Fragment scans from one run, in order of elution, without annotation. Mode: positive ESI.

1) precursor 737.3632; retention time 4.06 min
strong (>30%): 136.0747 171.1513 199.1436 362.2065
medium (5-30%): 200.1434 263.1374 317.1821 363.2072 638.2919 737.3668

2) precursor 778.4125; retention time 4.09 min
strong (>30%): 417.2134 778.4123
medium (5-30%): 244.1283 284.1354 390.2384 399.2007 418.2117 580.2675 581.2700 645.3337

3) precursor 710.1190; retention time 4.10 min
strong (>30%): 102.0560 132.1044 203.1373 237.1326 244.0884
medium (5-30%): 86.0991 166.0603 187.0712 202.0838 315.1309

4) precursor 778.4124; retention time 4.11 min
strong (>30%): 136.0757 284.1384 417.2117
medium (5-30%): 199.1444 243.1701 244.1269 256.1407 302.1455 399.2055 580.2830

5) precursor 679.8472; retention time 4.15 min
strong (>30%): 136.0752 171.1492 199.1446
medium (5-30%): 200.1475 362.2095 363.2103 499.2493 499.7517 580.7816 581.2828

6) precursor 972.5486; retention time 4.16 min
strong (>30%): 483.2937 490.2636 972.5544
medium (5-30%): 257.1260 344.1923 370.2072 465.2868 491.2697 712.3912 826.4883

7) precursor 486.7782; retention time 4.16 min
strong (>30%): 263.1377
medium (5-30%): 130.0498 147.0769 199.1808 245.1271 257.1228 264.1417 353.1812 370.2063 465.2837

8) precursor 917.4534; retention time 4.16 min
strong (>30%): 183.1513 187.1079 207.0664 211.1455 217.1158 244.1313 435.2307 894.9850 913.5587 914.5504

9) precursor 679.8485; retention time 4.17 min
strong (>30%): 136.0755 171.1496 199.1436 362.2059
medium (5-30%): 200.1447 317.1864 499.2448 580.7839 581.2806 679.8428

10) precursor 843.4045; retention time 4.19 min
strong (>30%): 430.2070 433.1721 490.2658 618.3201 619.3337
medium (5-30%): 147.0744 377.1831 378.1836 431.2059 491.2759

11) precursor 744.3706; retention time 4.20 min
strong (>30%): 136.0752 199.1448 353.1811 362.2043 370.2099 483.2891 484.2960
medium (5-30%): 257.1274 263.1380 465.2769

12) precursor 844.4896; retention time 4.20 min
strong (>30%): 217.1328 344.1996 359.1682 433.1714 487.2331 490.2672 618.3182 619.3217 844.4889
medium (5-30%): 245.1310

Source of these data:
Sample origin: Mus musculus
Mass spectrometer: maXis 4G
Study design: Mice were gavaged with vehicle or bile acids (glycocholic, taurocholic, a mix of novel phenylalanocholic, leucocholic and tyrosocholic acids, and PLT). Feces, blood and gut and liver tissues were sampled to follow bile acid metabolism and distribution.
Extract: methanol-water (7:3)
Material: stomach
Treatment: glycocholic acid gavage
Data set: Bile acids gavage experiment
Accession: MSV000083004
